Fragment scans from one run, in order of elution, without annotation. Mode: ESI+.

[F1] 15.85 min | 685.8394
• 313.2460/40
• 315.1470/27
• 329.1511/131
• 330.1050/40
• 371.1909/277
• 372.2694/78
• 387.1919/179
• 388.1335/36
• 429.2508/999
• 430.1974/183
• 430.3979/59
• 432.3333/32
• 465.4270/32
• 545.5181/29
• 552.4281/40
• 611.4511/26
• 625.7438/30
• 639.4296/27
• 641.1170/30
• 643.3675/29
• 667.3986/73
• 683.3130/29

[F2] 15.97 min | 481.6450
• 283.1411/14
• 319.1160/10
• 325.1742/129
• 326.1577/21
• 327.3828/18
• 355.1819/999
• 356.1919/205
• 357.2039/19
• 453.2364/34
• 454.2703/12
• 463.3047/18
• 465.3415/30

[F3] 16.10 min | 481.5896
• 195.1200/65
• 226.9677/62
• 239.1431/78
• 240.0371/54
• 277.2130/46
• 283.1285/330
• 284.1442/87
• 325.1245/145
• 353.0792/83
• 355.1736/999
• 356.2648/185
• 399.1645/107
• 434.9527/50
• 435.3563/132
• 436.1157/55
• 436.3400/55
• 453.2233/79
• 462.3537/46
• 463.4032/88
• 464.2146/50
• 465.0559/264
• 465.3351/430

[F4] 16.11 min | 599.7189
• 317.1679/163
• 318.2126/228
• 319.1867/999
• 320.1977/113
• 342.2036/69
• 344.1792/111
• 349.1559/423
• 430.0378/90
• 431.4352/62
• 433.1940/173
• 459.3219/151
• 469.1311/75
• 472.3773/87
• 482.5531/73
• 517.4355/85
• 538.3445/71
• 555.3016/147
• 556.2620/64
• 563.3925/86
• 581.3295/104
• 583.3684/155
• 597.9326/120

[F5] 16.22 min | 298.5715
• 130.1420/66
• 161.9905/290
• 193.2091/229
• 240.1159/548
• 252.7604/36
• 253.0529/999
• 261.2095/288
• 268.2103/893
• 270.3342/903
• 283.1152/271

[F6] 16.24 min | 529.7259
• 319.1053/91
• 328.1604/77
• 349.1037/128
• 362.2195/85
• 381.1263/130
• 411.2398/103
• 427.3206/101
• 435.3286/106
• 445.3087/123
• 447.4268/83
• 458.0847/81
• 473.2885/90
• 483.2903/118
• 484.1946/74
• 485.2430/106
• 487.2818/73
• 493.3646/999
• 494.3458/145
• 510.1814/101
• 511.3085/340
• 512.2931/157
• 513.3976/95

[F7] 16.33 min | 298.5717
• 125.0830/122
• 209.0531/999
• 255.2380/193
• 263.0218/734
• 263.2532/259
• 270.3031/310
• 280.2398/148
• 281.9918/843

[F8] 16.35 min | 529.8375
• 170.0532/162
• 226.8644/163
• 315.1201/384
• 327.1650/178
• 349.2093/280
• 360.7978/272
• 443.1682/300
• 445.2953/209
• 473.3228/401
• 483.2831/205
• 485.2634/209
• 493.3210/304
• 494.3279/179
• 499.2094/179
• 509.2554/199
• 509.9503/257
• 510.2849/431
• 511.3759/999
• 512.3655/692
• 513.2589/240
• 525.2202/522
• 527.3236/193

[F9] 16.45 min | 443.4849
• 175.0435/166
• 186.0380/146
• 257.0533/147
• 259.1783/153
• 261.1194/999
• 275.7951/314
• 311.2941/287
• 315.2598/198
• 317.1403/219
• 328.2914/177
• 330.0939/159
• 357.1007/194
• 370.2702/202
• 373.1368/224
• 383.2892/281
• 385.1848/378
• 399.1902/705
• 417.0535/209
• 425.2987/316
• 426.1573/421
• 427.2945/693
• 441.2842/410

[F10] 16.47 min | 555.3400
• 222.1445/365
• 283.2199/501
• 313.1271/831
• 327.1891/530
• 371.2160/952
• 471.3264/823
• 493.4100/440
• 495.2474/355
• 508.3527/365
• 509.1367/430
• 510.2328/343
• 511.1713/403
• 512.2629/348
• 519.3821/753
• 520.3738/370
• 535.3915/486
• 536.4799/634
• 537.2897/852
• 539.3397/945
• 550.5358/404
• 551.3558/434
• 553.4340/999

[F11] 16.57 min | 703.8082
• 263.0101/83
• 351.1158/38
• 399.1156/71
• 403.2092/49
• 417.4605/85
• 419.1794/775
• 420.1827/113
• 435.1159/46
• 460.2577/45
• 477.3969/84
• 504.2720/59
• 529.4233/36
• 569.3234/999
• 570.3741/291
• 571.5844/32
• 575.4594/40
• 585.3268/71
• 619.0536/37
• 635.2983/37
• 658.4281/64
• 669.3967/33
• 701.2256/33

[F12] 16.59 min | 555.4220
• 214.9752/248
• 313.1248/262
• 327.1795/556
• 371.1389/502
• 467.1256/239
• 471.3291/244
• 473.3415/324
• 485.2514/646
• 486.3752/312
• 495.3970/290
• 509.2460/345
• 511.1981/589
• 519.2743/421
• 535.3130/292
• 536.3746/610
• 537.4565/466
• 538.3745/226
• 539.0751/228
• 539.3461/898
• 540.1592/390
• 551.3588/228
• 553.3867/999

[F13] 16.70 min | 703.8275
• 263.0606/256
• 350.1575/264
• 361.1302/181
• 407.9905/261
• 419.1529/549
• 420.1173/277
• 503.1935/275
• 517.3233/248
• 531.4357/237
• 532.2988/181
• 555.2065/203
• 569.2335/999
• 574.2730/238
• 585.3654/352
• 616.6419/264
• 633.3452/189
• 634.7992/306
• 657.3315/253
• 659.3384/359
• 670.2635/290
• 685.1229/217
• 686.3358/279

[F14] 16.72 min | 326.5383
• 107.8967/11
• 114.0531/11
• 127.0544/15
• 158.9917/47
• 168.0222/17
• 175.0217/12
• 177.1170/14
• 184.1227/73
• 186.2111/999
• 187.2046/144
• 195.1497/22
• 198.9907/12
• 219.0601/11
• 227.1156/12
• 242.9595/15
• 246.9906/25
• 251.2096/23
• 255.1467/16
• 257.9592/17
• 262.2413/11
• 267.2487/20
• 280.1961/23

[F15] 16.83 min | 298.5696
• 107.9232/63
• 156.1156/378
• 179.0529/152
• 195.0491/42
• 198.0840/495
• 238.1461/210
• 239.1119/53
• 240.0844/999
• 250.9905/500
• 268.2812/436
• 282.0846/492

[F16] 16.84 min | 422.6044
• 134.0954/214
• 148.1442/112
• 162.0732/22
• 195.1070/22
• 296.2462/36
• 297.2283/16
• 321.1442/30
• 322.2435/58
• 323.2064/20
• 336.2529/999
• 336.7948/16
• 337.2110/267
• 338.2388/39
• 341.2499/14
• 350.3199/112
• 351.2546/126
• 352.2490/27
• 364.2801/28
• 365.2955/19
• 377.3116/64
• 378.2863/36
• 406.2249/14

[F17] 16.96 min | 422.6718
• 134.1124/126
• 148.1135/120
• 162.1293/36
• 176.1343/21
• 195.0901/29
• 250.0973/17
• 296.1371/21
• 321.1382/50
• 322.2434/109
• 336.2454/999
• 337.2878/290
• 338.1525/34
• 338.3724/27
• 341.2870/26
• 350.2326/103
• 351.2955/84
• 364.3914/19
• 377.2966/104
• 378.3372/30
• 379.2650/17
• 403.1969/16
• 407.3460/17

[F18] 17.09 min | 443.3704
• 199.1519/358
• 261.1168/999
• 302.9905/338
• 306.8450/793
• 309.2592/390
• 318.3036/330
• 329.0850/413
• 355.1787/365
• 357.0901/606
• 367.3087/420
• 374.8315/622
• 385.1449/848
• 385.3077/608
• 397.2342/585
• 398.2122/382
• 399.2883/418
• 400.3425/370
• 423.3683/721
• 424.4381/847
• 425.3224/535
• 427.1630/602
• 441.3272/821

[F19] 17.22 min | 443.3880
• 141.0681/247
• 213.1348/261
• 261.0829/822
• 274.9516/512
• 275.7084/339
• 300.2410/271
• 311.3194/353
• 357.0586/748
• 376.1367/300
• 377.2485/276
• 384.3387/403
• 385.2283/999
• 386.3082/395
• 387.2718/253
• 393.2719/290
• 399.2167/459
• 415.1280/271
• 423.3832/302
• 424.2407/400
• 425.2434/792
• 426.2361/516
• 441.3091/365

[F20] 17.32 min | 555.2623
• 260.0664/221
• 283.1860/492
• 313.2708/232
• 327.1918/775
• 328.2004/226
• 371.1530/995
• 387.1130/240
• 441.2747/263
• 465.2895/233
• 471.1645/435
• 493.2164/235
• 507.3922/348
• 509.2357/232
• 510.5196/309
• 511.2387/636
• 513.1182/336
• 536.3292/233
• 537.2725/859
• 537.4350/349
• 538.5252/999
• 539.2928/746
• 553.3289/249

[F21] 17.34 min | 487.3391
• 205.0807/317
• 216.2009/341
• 264.1071/657
• 272.1042/487
• 273.0849/263
• 305.1710/999
• 315.1237/567
• 339.3640/251
• 367.2064/251
• 385.2047/259
• 398.1403/250
• 401.2338/252
• 429.2798/756
• 430.2527/337
• 437.4413/276
• 441.2863/453
• 443.2689/375
• 467.4127/328
• 468.4206/275
• 469.2820/774
• 471.3329/799
• 485.3129/322

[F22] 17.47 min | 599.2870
• 226.8019/298
• 355.3478/278
• 371.1973/356
• 413.4016/353
• 415.2224/757
• 449.1788/330
• 511.2298/419
• 531.0710/282
• 531.3688/299
• 539.3491/557
• 543.4759/328
• 553.2686/671
• 555.1730/628
• 555.4913/398
• 580.4175/797
• 580.6235/344
• 581.3409/857
• 582.5275/322
• 583.4218/435
• 595.3774/338
• 596.9528/999
• 597.2448/418

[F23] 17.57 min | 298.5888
• 150.9283/338
• 162.8969/353
• 199.0516/175
• 211.1114/72
• 212.0218/313
• 226.0523/154
• 227.9796/47
• 231.9905/291
• 241.3029/999
• 242.0490/111
• 254.7717/287
• 255.0863/556
• 268.2727/219
• 282.2715/358
• 282.7713/410

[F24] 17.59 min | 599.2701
• 265.1592/187
• 327.1502/263
• 343.1982/282
• 364.6784/166
• 370.9906/204
• 371.1875/183
• 415.2897/245
• 430.8761/153
• 471.2590/248
• 493.1860/158
• 499.3534/229
• 513.1720/280
• 514.3774/171
• 526.9280/215
• 555.2075/999
• 562.3748/215
• 580.4503/472
• 581.2760/863
• 583.2881/249
• 596.9791/784
• 597.2927/397
• 597.5250/205

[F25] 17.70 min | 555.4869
• 327.1589/354
• 341.0706/230
• 361.1974/230
• 371.1756/705
• 453.4623/255
• 470.8857/221
• 504.2920/284
• 511.1557/239
• 512.1895/326
• 513.1036/973
• 513.3029/406
• 514.2156/235
• 521.3930/738
• 524.5590/224
• 532.3857/227
• 536.4257/736
• 537.1628/329
• 537.4510/609
• 538.3605/376
• 539.2516/999
• 540.2391/296
• 540.7113/243

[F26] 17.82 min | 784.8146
• 317.2205/660
• 351.2996/501
• 502.2642/525
• 503.2178/524
• 513.1486/430
• 593.0219/449
• 597.3766/510
• 598.3917/764
• 599.3177/475
• 684.6403/999
• 695.6477/524
• 722.4492/515
• 723.7426/432
• 727.1467/477
• 735.4227/420
• 750.2612/437
• 755.7769/435
• 761.4216/721
• 764.3704/685
• 765.4055/465
• 772.2540/597
• 781.4300/963

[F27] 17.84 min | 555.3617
• 283.1817/136
• 297.1638/111
• 371.1970/159
• 388.6660/121
• 449.1424/103
• 493.1338/136
• 509.2777/177
• 511.1956/242
• 513.2130/589
• 514.2543/392
• 515.2252/103
• 521.3319/182
• 535.2501/239
• 535.6940/167
• 536.1627/266
• 536.4913/999
• 536.9733/298
• 537.4034/730
• 538.5618/127
• 539.2604/568
• 539.5435/105
• 545.5317/129

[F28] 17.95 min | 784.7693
• 421.2720/447
• 502.3138/665
• 513.0674/552
• 522.3831/906
• 538.2427/451
• 551.5532/431
• 576.6156/430
• 598.5347/941
• 599.5699/717
• 602.3572/437
• 617.8034/576
• 656.3354/485
• 685.8348/658
• 723.5184/420
• 739.4080/627
• 741.8526/432
• 749.1516/555
• 755.7095/904
• 762.5876/612
• 763.4535/999
• 766.3519/442
• 780.9594/785

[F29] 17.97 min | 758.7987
• 369.0855/514
• 414.8974/647
• 428.9030/376
• 467.3331/446
• 478.2686/919
• 479.2461/799
• 502.4230/993
• 503.0411/536
• 556.7406/571
• 563.0841/496
• 586.9594/608
• 658.3066/411
• 671.0847/671
• 677.6742/431
• 710.4207/999
• 737.3481/470
• 738.2477/641
• 738.6310/407
• 740.0393/373
• 740.4176/831
• 748.2096/604
• 755.6001/698

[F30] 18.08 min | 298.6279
• 111.0522/999
• 122.0532/803
• 133.0218/501
• 145.0530/607
• 159.2093/767
• 168.9279/350
• 170.0219/595
• 200.9905/502
• 221.0840/493
• 239.0530/390
• 258.0529/597
• 261.0844/400
• 261.3104/355
• 271.2095/383
• 273.7713/414
• 279.1080/609
• 279.9278/755
• 280.1837/850
• 280.9609/458
• 284.8657/404
• 293.8657/528
• 294.8033/389

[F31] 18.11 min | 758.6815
• 430.0631/238
• 476.1156/276
• 478.3837/277
• 502.3393/321
• 511.0862/244
• 553.6663/261
• 565.0875/227
• 575.4362/219
• 619.1157/235
• 649.9841/275
• 660.4596/244
• 662.1478/268
• 664.2748/354
• 675.0204/249
• 694.5461/260
• 695.1579/227
• 711.3494/253
• 712.4056/247
• 721.4547/335
• 723.0658/221
• 737.3104/521
• 738.4307/999

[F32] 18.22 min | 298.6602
• 121.0529/138
• 131.0533/250
• 144.0547/216
• 179.1776/134
• 183.0532/107
• 185.1466/100
• 196.7875/999
• 199.8969/316
• 218.0254/113
• 226.0531/86
• 239.0841/134
• 244.0216/107
• 254.1167/265
• 255.8069/87
• 263.1827/224
• 268.3346/120
• 270.3029/363
• 273.8024/126
• 276.8137/210
• 279.2148/567
• 280.1243/150
• 288.0220/226

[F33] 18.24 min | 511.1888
• 298.9921/392
• 327.1663/473
• 370.9940/422
• 389.1060/354
• 422.2592/776
• 430.8381/440
• 431.2243/999
• 436.2086/353
• 442.8039/452
• 460.8659/428
• 467.1364/422
• 469.3752/402
• 469.7276/401
• 476.8356/426
• 485.0396/382
• 489.6518/414
• 491.1445/390
• 493.0647/542
• 494.2307/485
• 495.3864/713
• 507.3655/358
• 509.1919/397

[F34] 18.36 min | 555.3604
• 287.0701/109
• 362.7098/121
• 371.2276/155
• 415.1833/126
• 449.2283/120
• 455.2124/401
• 467.0426/112
• 474.2988/302
• 474.9597/120
• 475.2337/999
• 476.2369/330
• 477.3013/874
• 488.3654/112
• 499.0532/125
• 504.7106/111
• 504.9750/115
• 511.0565/136
• 521.0938/173
• 535.6434/182
• 536.2432/271
• 537.3645/222
• 537.6893/186

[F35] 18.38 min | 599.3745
• 175.0676/317
• 334.0753/469
• 427.8973/308
• 480.8656/325
• 486.7720/272
• 492.9396/366
• 518.5394/335
• 519.0665/513
• 520.2440/528
• 533.3661/309
• 537.0876/370
• 554.1675/383
• 555.2529/841
• 557.1786/307
• 559.3865/294
• 562.3932/728
• 577.1625/433
• 579.7615/304
• 580.5826/999
• 581.3159/709
• 581.5690/385
• 582.1896/368

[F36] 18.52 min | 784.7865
• 559.9594/203
• 599.6471/185
• 664.4814/225
• 683.6550/358
• 685.2326/184
• 695.4286/213
• 703.0566/210
• 705.6783/229
• 721.1248/294
• 725.9595/369
• 736.4152/260
• 736.9574/246
• 737.6060/999
• 739.5071/190
• 740.5530/200
• 741.3973/242
• 749.4751/257
• 759.5690/259
• 765.7736/192
• 768.2718/259
• 770.9001/204
• 773.5844/278

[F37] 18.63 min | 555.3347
• 302.2731/81
• 317.2407/86
• 341.7441/85
• 449.1412/108
• 454.3687/79
• 455.0852/159
• 456.3582/81
• 473.2155/82
• 474.2626/413
• 475.2613/999
• 476.2629/194
• 477.2397/110
• 493.3993/89
• 496.1078/101
• 508.7789/127
• 511.1637/341
• 512.9284/78
• 530.8850/102
• 535.7179/115
• 536.3901/79
• 539.2949/123
• 542.0804/88

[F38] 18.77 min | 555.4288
• 362.8389/350
• 397.8668/273
• 433.0623/321
• 475.3275/715
• 477.2671/579
• 491.3214/384
• 493.1252/591
• 493.9591/277
• 496.9021/749
• 507.8992/418
• 508.7551/306
• 509.4825/324
• 509.7926/999
• 511.1928/736
• 527.6676/280
• 528.0541/427
• 530.2380/277
• 533.4210/355
• 533.8009/286
• 535.9039/316
• 537.1265/517
• 539.3489/432

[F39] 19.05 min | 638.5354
• 214.0221/128
• 215.0532/94
• 232.9907/75
• 282.9973/72
• 383.2414/75
• 497.8032/87
• 512.8969/74
• 533.1199/55
• 544.8969/50
• 553.2723/33
• 559.8655/54
• 575.1781/32
• 576.6780/69
• 595.7720/57
• 596.4110/77
• 610.2458/60
• 612.4283/40
• 616.8656/102
• 621.2556/999
• 622.1165/229
• 622.3208/172
• 630.8368/65

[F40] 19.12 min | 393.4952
• 149.9736/184
• 173.0740/243
• 213.0616/238
• 223.0273/392
• 249.0671/337
• 251.2729/581
• 265.0907/363
• 267.1164/257
• 268.1141/921
• 268.2970/199
• 269.1735/999
• 271.1157/201
• 293.2016/186
• 307.1758/487
• 308.3353/243
• 310.0664/157
• 335.1136/228
• 337.2127/232
• 348.2097/246
• 353.2028/324
• 369.3066/167
• 377.3154/506

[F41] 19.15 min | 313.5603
• 109.0732/999
• 117.0529/380
• 137.1162/858
• 201.1469/400
• 211.1158/567
• 213.2332/307
• 216.8663/408
• 227.2126/414
• 231.0219/320
• 239.0921/400
• 243.0528/214
• 255.1469/666
• 257.2991/248
• 258.2711/273
• 265.1781/589
• 267.2719/218
• 290.7409/408
• 293.7719/340
• 295.0566/302
• 296.3289/840
• 298.0225/358
• 302.1328/253

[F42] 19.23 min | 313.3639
• 109.1377/354
• 123.1462/167
• 127.1164/51
• 137.0926/52
• 149.1156/157
• 159.0482/50
• 173.0527/133
• 236.9916/121
• 238.7768/319
• 239.1316/827
• 247.7404/91
• 253.2085/45
• 255.0837/128
• 257.2005/999
• 269.1135/56
• 281.9288/110
• 290.7093/241
• 292.7709/53
• 292.9955/95
• 295.3015/280
• 295.8124/124
• 309.7715/87

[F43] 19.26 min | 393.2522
• 139.0532/308
• 149.9995/157
• 161.1003/161
• 170.0545/153
• 171.1058/157
• 199.0894/283
• 227.2340/185
• 229.0532/139
• 236.8346/155
• 238.1156/142
• 265.2114/234
• 266.1468/159
• 268.1201/999
• 269.0921/240
• 312.2123/233
• 336.3051/145
• 353.0140/193
• 354.1468/218
• 373.1260/154
• 374.0426/135
• 375.1211/150
• 378.3030/155

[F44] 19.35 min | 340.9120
• 117.0712/195
• 121.0527/191
• 163.0842/545
• 221.0845/381
• 234.0528/235
• 247.1155/249
• 251.9282/203
• 265.2079/439
• 275.7930/300
• 276.0842/315
• 281.0216/201
• 283.3560/440
• 293.7704/999
• 295.8342/282
• 299.9594/170
• 304.9615/259
• 317.7152/172
• 318.0591/187
• 321.3733/427
• 322.9842/438
• 327.8054/188
• 332.7727/297

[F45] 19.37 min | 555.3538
• 222.0845/133
• 356.7719/999
• 446.8344/259
• 475.1959/554
• 476.8411/313
• 490.5844/194
• 494.0229/116
• 499.3339/170
• 508.8339/224
• 511.1383/643
• 519.7723/109
• 523.5551/576
• 525.0513/388
• 531.5590/131
• 534.2717/374
• 536.1778/262
• 537.4650/567
• 537.9595/144
• 539.3031/438
• 542.0526/127
• 550.8419/523
• 553.2722/312

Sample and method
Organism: Fungi
Instrument: amaZon X
Preparation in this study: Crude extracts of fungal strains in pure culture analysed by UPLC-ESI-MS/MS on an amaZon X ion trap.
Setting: root endosphere isolate
Material: crude extract of pure fungal culture
Method: UPLC-ESI-MS/MS, amaZon X
Dataset: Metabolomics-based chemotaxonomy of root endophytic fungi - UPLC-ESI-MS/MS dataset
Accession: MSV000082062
